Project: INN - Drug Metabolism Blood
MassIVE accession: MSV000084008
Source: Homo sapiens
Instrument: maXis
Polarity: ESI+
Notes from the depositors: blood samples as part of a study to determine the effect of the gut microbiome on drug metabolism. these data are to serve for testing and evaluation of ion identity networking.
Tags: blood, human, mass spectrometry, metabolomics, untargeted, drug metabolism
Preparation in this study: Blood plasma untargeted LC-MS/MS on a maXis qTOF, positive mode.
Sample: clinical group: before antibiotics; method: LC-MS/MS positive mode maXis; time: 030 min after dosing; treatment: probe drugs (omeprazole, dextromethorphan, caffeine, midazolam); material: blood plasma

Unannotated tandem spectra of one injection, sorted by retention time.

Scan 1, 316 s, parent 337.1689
Big peaks (25-100%)	189.006	199.002	225.043	335.154	337.168
Mid-size peaks (5-25%)	140.999	153.023	154.996	165.023	167.039	168.981	170.994	172.993	174.995	181.052	183.998	185.013	190.009	191.001	195.073	197.012	199.031	203.022	209.086	211.026	213.042	226.047	227.041	229.039	239.060	241.062	253.076	265.071	293.104	322.225	335.230

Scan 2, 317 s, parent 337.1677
Big peaks (25-100%)	189.006	225.045	239.059	337.171
Mid-size peaks (5-25%)	111.087	125.112	142.998	144.985	156.983	164.068	169.019	170.998	171.999	174.991	181.054	185.010	185.043	191.004	193.050	203.024	205.043	209.085	213.021	217.041	223.070	226.044	227.033	229.038	235.105	237.109	265.111	267.095	293.106	295.226	321.279	335.156

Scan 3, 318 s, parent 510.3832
Big peaks (25-100%)	281.247	339.254	507.368	510.384
Mid-size peaks (5-25%)	83.049	137.131	147.119	155.143	167.111	179.145	201.002	207.176	209.092	226.026	233.169	245.232	256.262	263.235	264.244	279.235	282.251	288.171	299.265	319.211	338.243	338.317	339.299	349.349	359.286	441.289	443.171	491.365	507.313	507.419	508.317	508.376

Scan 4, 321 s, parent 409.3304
Big peaks (25-100%)	409.331
Mid-size peaks (5-25%)	81.069	83.087	97.100	111.117	151.112	156.999	184.072	191.183	215.147	228.910	232.227	245.068	314.709	345.237	345.279	348.311	349.159	351.167	372.809	373.311	374.376	391.295	391.349	393.218	395.338	407.290

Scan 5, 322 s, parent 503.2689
Big peaks (25-100%)	95.084	119.086	195.073	225.042	253.052	259.168	279.090	281.106	283.106	285.100	336.941	369.303	483.381	501.351	501.394
Mid-size peaks (5-25%)	110.111	121.099	135.984	161.098	174.992	183.981	197.008	199.114	205.031	241.042	277.224	281.035	307.089	337.138	345.282	355.951	393.146	419.163	467.311	485.402	500.395

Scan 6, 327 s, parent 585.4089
Big peaks (25-100%)	361.234	585.409
Mid-size peaks (5-25%)	327.227	362.239	583.258	583.395
Small peaks (0-5%)	297.123	300.148	363.236	565.386	582.370

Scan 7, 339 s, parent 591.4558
Big peaks (25-100%)	339.258	589.442	591.462
Mid-size peaks (5-25%)	139.113	185.121	229.192	265.215	277.221	279.236	295.223	307.123	309.116	316.197	337.168	358.981	373.346	375.359	403.355	405.384	434.334	449.357	450.340	461.354	501.333	507.293	508.315	555.444	557.452	558.457	559.477	575.473	577.442	577.483	588.440	588.557	589.555

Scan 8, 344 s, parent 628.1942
Big peaks (25-100%)	223.066	297.084	299.067	331.106	355.073	371.109	372.106
Mid-size peaks (5-25%)	147.062	191.020	211.136	279.235	281.055	283.116	301.061	306.087	333.213	341.016	343.102	349.194	356.049	357.067	359.030	373.106	373.289	391.203	392.207	393.194	415.171	430.094	445.121	515.072	569.385	585.351	585.480	589.371	625.442

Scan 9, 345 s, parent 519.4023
Big peaks (25-100%)	239.164	321.241	517.386	519.405
Mid-size peaks (5-25%)	219.138	237.148	240.167	293.210	303.232	503.407
Small peaks (0-5%)	117.058	123.119	136.992	140.073	207.134	219.208	220.139	236.884	237.182	240.013	241.159	247.217	265.179	289.285	304.234	322.238	337.167	369.949	377.258	468.387	477.137	485.388	505.422	516.372	517.121	517.256

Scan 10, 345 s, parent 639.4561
Big peaks (25-100%)	639.456
Mid-size peaks (5-25%)	323.099	359.218	359.253	361.234	605.236	637.145	637.367	637.444	637.494
Small peaks (0-5%)	183.081	276.112	279.110	306.101	307.104	324.103	337.118	353.287	354.285	360.222	362.239	367.018	391.305	482.327	499.369	503.197	541.159	567.155	575.223	606.229	621.451	636.440	636.479	637.226	637.313	637.672

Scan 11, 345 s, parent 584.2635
Big peaks (25-100%)	299.141	584.264
Mid-size peaks (5-25%)	286.133	297.125	300.144
Small peaks (0-5%)	287.137

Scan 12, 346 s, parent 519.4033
Big peaks (25-100%)	239.164	517.389	519.402
Mid-size peaks (5-25%)	219.136	237.150	240.166	293.210	303.231	321.242
Small peaks (0-5%)	201.163	220.139	247.170	248.173	275.208	304.242	322.242	373.317	377.269	391.283	467.386	469.406	503.408	505.425	517.245

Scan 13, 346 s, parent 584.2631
Big peaks (25-100%)	299.141	584.263
Mid-size peaks (5-25%)	286.133	300.144
Small peaks (0-5%)	287.137	297.125

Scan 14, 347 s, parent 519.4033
Big peaks (25-100%)	239.164	519.404
Mid-size peaks (5-25%)	237.148	240.166	303.234	517.390
Small peaks (0-5%)	247.172	265.183	293.212	304.235	321.240	377.261	469.404	503.405

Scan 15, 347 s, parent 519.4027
Big peaks (25-100%)	239.164	519.404
Mid-size peaks (5-25%)	237.149	240.167	303.231	517.386
Small peaks (0-5%)	304.233

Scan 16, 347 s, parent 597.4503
Big peaks (25-100%)	559.474	577.483	595.433	597.448
Mid-size peaks (5-25%)	151.149	185.119	195.099	263.242	279.234	375.359	391.358	405.376	417.331	433.332	435.345	560.470	561.491	578.486	579.505	594.476
Small peaks (0-5%)	83.091	151.118	153.163	207.180	245.227	264.241	277.216	305.252	318.216	377.351	403.357	421.374	436.350	475.386	562.505	563.374

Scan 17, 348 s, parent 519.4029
Big peaks (25-100%)	239.164	519.403
Mid-size peaks (5-25%)	237.148	240.167	303.230
Small peaks (0-5%)	304.233	517.388

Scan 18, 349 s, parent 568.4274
Big peaks (25-100%)	476.366	568.430
Mid-size peaks (5-25%)	119.083	125.061	129.073	133.100	135.120	137.097	143.085	145.104	157.094	159.119	171.117	173.118	175.150	183.119	185.133	189.126	190.138	191.143	197.132	198.144	199.149	207.114	209.137	265.196	310.314	320.251	338.266	391.330	430.315	431.331	477.377	485.297	551.475	566.411

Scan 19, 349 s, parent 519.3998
Big peaks (25-100%)	239.164	519.403
Mid-size peaks (5-25%)	240.167	303.233	304.237	503.405	517.383
Small peaks (0-5%)	139.154	223.178	237.137	241.173	257.183	293.211	321.232	469.414	487.423	505.424	517.435

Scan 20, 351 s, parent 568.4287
Big peaks (25-100%)	476.364	568.428
Mid-size peaks (5-25%)	95.085	121.105	133.102	134.107	135.120	144.094	145.102	157.104	159.082	159.118	171.119	173.134	175.149	187.151	199.112	209.131	235.148	241.198	261.164	271.208	338.264	339.262	429.307	430.329	431.324	477.369	489.374	533.464	551.455	565.413	565.447	565.568	566.422	566.479

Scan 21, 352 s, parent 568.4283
Big peaks (25-100%)	476.365	566.422	568.426
Mid-size peaks (5-25%)	119.087	121.100	135.115	145.103	156.091	157.101	159.118	161.091	171.119	173.139	175.150	183.117	187.149	189.128	195.116	197.132	201.169	211.151	213.164	223.158	241.194	251.189	264.186	265.271	281.298	284.293	295.202	327.338	338.257	430.332	477.361	478.362	565.451

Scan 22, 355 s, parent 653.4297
Big peaks (25-100%)	373.190	391.196	392.207	393.202	653.435
Mid-size peaks (5-25%)	129.886	141.090	183.008	200.949	230.044	247.105	280.239	281.253	285.138	299.262	301.096	323.143	332.988	341.300	345.150	353.157	371.171	374.164	374.192	375.193	388.199	388.685	389.184	392.162	394.196	414.218	414.720	523.342	635.435	650.459	651.417

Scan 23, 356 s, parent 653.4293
Big peaks (25-100%)	391.200	653.426
Mid-size peaks (5-25%)	217.054	284.103	364.172	371.171	373.176	374.189	375.184	377.175	389.189	391.149	392.199	393.196	394.200	395.184	650.509	651.413
Small peaks (0-5%)	172.999	189.161	201.044	206.777	211.066	219.039	249.041	279.124	303.077	339.188	350.796	355.177	355.285	370.163	395.217	609.402	612.409	635.433

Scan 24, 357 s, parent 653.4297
Big peaks (25-100%)	373.191	391.198	392.202	393.196	653.423
Mid-size peaks (5-25%)	150.810	158.997	247.055	277.068	283.081	301.102	371.168	374.182	375.183	389.185	449.286	485.338	627.398	650.491	651.406	651.532
Small peaks (0-5%)	154.171	208.179	213.027	227.062	285.035	307.145	335.132	338.166	343.125	372.176	392.125	481.114	525.008	593.372	649.800

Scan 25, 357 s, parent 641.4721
Big peaks (25-100%)	361.234	362.237	639.458	641.469
Mid-size peaks (5-25%)	118.085	179.139	193.155	221.191	245.137	285.097	335.153	341.278	343.225	359.221	363.238	364.187	375.191	379.099	385.295	391.343	409.225	421.787	432.399	459.348	479.918	545.416	563.363	565.500	581.370	599.503	605.456	608.331	637.438	638.436	639.300	639.518

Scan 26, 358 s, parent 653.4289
Big peaks (25-100%)	373.187	391.199	392.206	393.197	653.431
Mid-size peaks (5-25%)	157.084	195.183	201.042	229.042	231.135	281.247	284.094	299.265	335.152	370.193	371.176	374.203	375.160	389.198	390.186	394.207	608.283	650.421	651.404	651.480
Small peaks (0-5%)	223.082	237.116	262.036	269.106	332.302	338.338	357.217	377.187	384.728	391.248	619.440

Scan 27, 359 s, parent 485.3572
Big peaks (25-100%)	485.363
Mid-size peaks (5-25%)	171.139	199.173	208.822	284.821	311.800	314.291	369.796	420.912	447.433	448.451	464.375	483.349	483.572
Small peaks (0-5%)	190.908	242.845	275.280	283.111	298.134	407.338	431.908	433.255	450.398	471.399	482.822	483.312	483.386	483.781

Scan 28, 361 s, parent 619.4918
Big peaks (25-100%)	619.490
Mid-size peaks (5-25%)	339.252	617.480
Small peaks (0-5%)	97.103	199.027	265.211	274.952	286.858	309.956	321.240	329.958	337.241	337.270	338.247	340.255	341.181	352.934	357.252	458.164	477.388	477.994	505.103	514.285	520.005	535.329	537.340	538.347	540.001	559.514	575.411	616.376	616.446	616.598

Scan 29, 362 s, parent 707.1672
Big peaks (25-100%)	707.168
Mid-size peaks (5-25%)	355.065	371.092	373.098	430.106	663.456	704.563
Small peaks (0-5%)	151.033	165.073	177.127	223.060	224.070	225.061	247.243	267.006	268.993	299.062	300.074	326.025	356.073	359.029	372.111	386.140	448.109	449.711	483.093	491.113	560.323	579.307	598.552	600.759	643.172	664.446	703.497	703.564	705.537

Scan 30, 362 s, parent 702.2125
Big peaks (25-100%)	167.054	223.069	285.013	297.082	299.062	355.076	359.035	371.101	429.090	430.087	663.453
Mid-size peaks (5-25%)	109.078	195.143	221.094	279.169	281.055	298.085	300.061	301.067	336.239	341.017	343.020	345.001	356.073	356.234	357.063	369.131	372.107	373.087	374.101	431.082	437.323	445.120	446.124	447.129	620.507

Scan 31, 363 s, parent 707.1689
Big peaks (25-100%)	707.170
Mid-size peaks (5-25%)	371.110	373.105
Small peaks (0-5%)	165.124	190.913	217.198	223.063	224.073	225.062	241.089	264.137	265.022	297.084	299.068	300.065	355.060	356.074	357.066	360.944	374.083	374.117	429.098	431.141	445.124	446.115	447.126	557.443	572.364	647.491	664.456	669.210	686.444	703.558	704.480	705.282	705.561

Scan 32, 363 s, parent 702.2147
Big peaks (25-100%)	223.067	265.020	281.053	297.084	298.084	299.067	355.067	357.073	359.033	371.105	372.106	429.096	430.093	445.120	535.430	663.465
Mid-size peaks (5-25%)	168.060	169.056	207.032	226.057	260.189	266.997	285.016	300.063	300.082	341.023	342.018	356.075	360.034	418.033	446.119	447.121	448.127	475.372	660.411	668.166

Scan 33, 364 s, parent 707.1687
Big peaks (25-100%)	707.175
Mid-size peaks (5-25%)	190.901	285.014	355.069	356.068	357.057	372.101	519.770	551.318	585.386	607.380	704.514	704.590	705.529
Small peaks (0-5%)	80.946	223.064	225.019	249.991	267.004	287.026	299.069	354.787	370.686	432.097	445.107	445.398	475.420	496.270	514.274	525.064	543.346	569.288	591.322	687.292	703.519	704.975

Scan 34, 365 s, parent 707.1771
Big peaks (25-100%)	707.169
Mid-size peaks (5-25%)	162.086	223.059	263.170	317.098	343.242	355.065	376.041	392.223	427.067	431.081	441.048	531.274	607.391	619.449	627.339	643.521	653.313	675.396	692.347
Small peaks (0-5%)	250.972	286.011	309.105	367.200	372.104	373.092	439.718	495.263	503.113	504.929	538.401	574.360	643.448	664.328	704.571	705.362

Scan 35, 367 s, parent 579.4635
Big peaks (25-100%)	559.470	561.495	579.461
Mid-size peaks (5-25%)	83.085	95.089	119.088	125.097	155.110	249.227	275.273	277.225	279.227	282.282	299.301	307.262	308.128	321.284	325.239	337.174	372.364	391.380	405.372	523.448	526.464	538.353	541.453	542.476	543.468	544.469	545.489	560.463	562.500	576.474	576.506	577.433	577.490

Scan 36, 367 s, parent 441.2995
Big peaks (25-100%)	441.298
Mid-size peaks (5-25%)	184.075	184.893	196.889	254.978	272.977	281.265	370.896	403.372	404.756	415.290	422.246	439.057	439.304
Small peaks (0-5%)	353.176	369.345	420.399

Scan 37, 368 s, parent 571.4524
Big peaks (25-100%)	95.086	124.087	133.978	160.990	222.167	252.186	279.224	281.249	284.811	299.261	479.382	557.450	568.399	569.421
Mid-size peaks (5-25%)	83.091	133.100	136.124	159.118	171.117	173.110	175.147	179.182	187.191	211.149	243.215	258.277	266.958	310.261	334.254	337.080	397.308	397.357	482.354	511.253	552.324	556.442

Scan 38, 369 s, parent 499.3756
Big peaks (25-100%)	499.376
Mid-size peaks (5-25%)	86.068	193.195	250.994	284.820	334.903	363.361	438.115	454.843	461.407	462.435	462.480	467.337	483.356	497.205	497.368
Small peaks (0-5%)	162.905	218.179	226.195	252.872	282.224	282.827	304.155	330.109	342.774	405.744	428.245	433.410	437.091	439.242	460.667	496.199	497.316

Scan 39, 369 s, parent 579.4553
Big peaks (25-100%)	541.457	543.469	559.472	579.461
Mid-size peaks (5-25%)	141.160	149.101	150.011	158.087	181.122	189.114	191.141	191.180	249.262	279.240	308.276	355.301	356.854	390.350	397.334	404.860	405.367	433.239	441.349	461.379	505.444	521.353	523.460	525.468	527.476	540.472	560.432	560.480	561.490	562.505	576.490	577.475

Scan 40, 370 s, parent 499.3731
Big peaks (25-100%)	499.373
Mid-size peaks (5-25%)	108.984	121.014	137.059	138.987	165.923	190.904	215.122	236.957	284.820	285.843	291.155	341.307	441.303	453.317	453.455	497.240
Small peaks (0-5%)	236.786	269.152	316.954	441.261	478.316
